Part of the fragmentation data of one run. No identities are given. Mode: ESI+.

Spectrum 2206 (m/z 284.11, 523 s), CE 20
m/z 73.03: 5; m/z 152.06: 100; m/z 153.07: 7

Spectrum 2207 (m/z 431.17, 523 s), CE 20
m/z 104.08: 100; m/z 105.08: 3

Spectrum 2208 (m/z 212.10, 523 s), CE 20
m/z 90.10: 24; m/z 212.10: 100

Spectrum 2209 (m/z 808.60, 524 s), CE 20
m/z 184.08: 100; m/z 806.57: 53; m/z 808.60: 71

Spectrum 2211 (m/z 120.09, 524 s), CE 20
m/z 118.09: 100

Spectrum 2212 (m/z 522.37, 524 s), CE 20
m/z 104.11: 77; m/z 184.08: 100; m/z 520.35: 48; m/z 522.36: 68

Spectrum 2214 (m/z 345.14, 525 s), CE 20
m/z 85.03: 2; m/z 110.06: 2; m/z 113.03: 3; m/z 141.02: 3; m/z 152.08: 100; m/z 153.08: 8; m/z 328.11: 3

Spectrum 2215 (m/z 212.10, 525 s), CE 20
m/z 72.08: 15; m/z 90.10: 18; m/z 123.02: 20; m/z 212.10: 100

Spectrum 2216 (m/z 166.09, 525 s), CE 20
m/z 93.07: 5; m/z 103.06: 19; m/z 104.08: 8; m/z 120.09: 100; m/z 121.09: 7

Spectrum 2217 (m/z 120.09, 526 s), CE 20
m/z 118.09: 100; m/z 120.09: 32

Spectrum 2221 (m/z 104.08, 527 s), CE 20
m/z 104.08: 100

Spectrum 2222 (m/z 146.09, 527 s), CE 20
m/z 67.05: 6; m/z 74.03: 5; m/z 82.07: 64; m/z 100.08: 100; m/z 102.06: 8; m/z 144.11: 8; m/z 146.09: 39

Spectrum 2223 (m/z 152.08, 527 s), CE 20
m/z 110.06: 100; m/z 152.08: 57

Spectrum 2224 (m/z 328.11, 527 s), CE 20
m/z 104.08: 6; m/z 110.06: 7; m/z 141.02: 6; m/z 152.08: 100; m/z 153.08: 8

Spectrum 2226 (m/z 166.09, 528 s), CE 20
m/z 79.06: 3; m/z 91.06: 3; m/z 93.07: 4; m/z 103.06: 22; m/z 104.06: 2; m/z 107.05: 4; m/z 120.09: 100; m/z 121.09: 10; m/z 131.05: 2

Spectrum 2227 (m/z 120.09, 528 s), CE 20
m/z 77.04: 32; m/z 91.06: 29; m/z 103.06: 100; m/z 105.05: 25; m/z 118.09: 96; m/z 120.09: 89

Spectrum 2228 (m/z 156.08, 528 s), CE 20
m/z 69.05: 100; m/z 70.03: 15; m/z 81.05: 14; m/z 83.06: 16; m/z 88.04: 89; m/z 110.08: 81; m/z 156.08: 18

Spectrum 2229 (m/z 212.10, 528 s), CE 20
m/z 72.08: 14; m/z 88.08: 5; m/z 90.10: 23; m/z 123.02: 23; m/z 168.07: 10; m/z 212.10: 100

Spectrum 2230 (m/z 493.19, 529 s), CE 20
m/z 104.11: 44; m/z 120.09: 21; m/z 152.08: 12; m/z 166.09: 100; m/z 167.10: 9; m/z 184.08: 51; m/z 478.34: 5

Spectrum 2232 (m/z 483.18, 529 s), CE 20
m/z 156.08: 100

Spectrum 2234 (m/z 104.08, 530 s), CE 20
m/z 104.08: 100

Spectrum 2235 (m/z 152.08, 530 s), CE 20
m/z 110.06: 100; m/z 152.08: 69

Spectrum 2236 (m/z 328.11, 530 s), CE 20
m/z 120.09: 16; m/z 152.08: 100; m/z 153.08: 9; m/z 166.09: 14

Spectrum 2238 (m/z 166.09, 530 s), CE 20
m/z 79.06: 2; m/z 93.07: 4; m/z 103.06: 20; m/z 107.05: 3; m/z 120.09: 100; m/z 121.09: 8; m/z 131.05: 2

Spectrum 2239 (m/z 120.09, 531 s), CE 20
m/z 77.04: 18; m/z 91.06: 22; m/z 93.07: 8; m/z 95.05: 13; m/z 103.06: 83; m/z 104.06: 9; m/z 105.05: 22; m/z 118.09: 24; m/z 120.09: 100

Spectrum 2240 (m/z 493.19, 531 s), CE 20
m/z 104.11: 19; m/z 120.09: 33; m/z 121.09: 3; m/z 149.07: 3; m/z 152.08: 12; m/z 166.09: 100; m/z 167.10: 11; m/z 184.08: 18; m/z 478.34: 2; m/z 493.19: 3

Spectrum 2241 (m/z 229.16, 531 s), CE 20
m/z 70.07: 52; m/z 142.09: 47; m/z 229.16: 100

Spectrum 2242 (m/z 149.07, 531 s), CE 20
m/z 79.06: 58; m/z 103.06: 100; m/z 110.06: 74

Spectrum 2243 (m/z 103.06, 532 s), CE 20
m/z 77.04: 77; m/z 103.06: 100

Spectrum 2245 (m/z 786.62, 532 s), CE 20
m/z 166.09: 11; m/z 184.08: 100; m/z 185.08: 9; m/z 783.59: 8; m/z 784.60: 47; m/z 786.61: 77

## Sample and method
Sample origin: Homo sapiens
Instrument: Bruker Impact II QqTOF
Study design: Serum metabolomics of adults with NAFLD-related cirrhosis, grouped as compensated or decompensated at baseline. The study asks whether serum metabolic signatures support gut microbial signatures of hepatic decompensation.
Sample: material: serum; method: HILIC; SeQuant ZIC-pHILIC Column; Bruker Impact II QqTOF; clinical group: decompensated NAFLD-related cirrhosis; chromatography: HILIC; SeQuant ZIC-pHILIC Column
Dataset: Cirrhosis-related metabolomics study
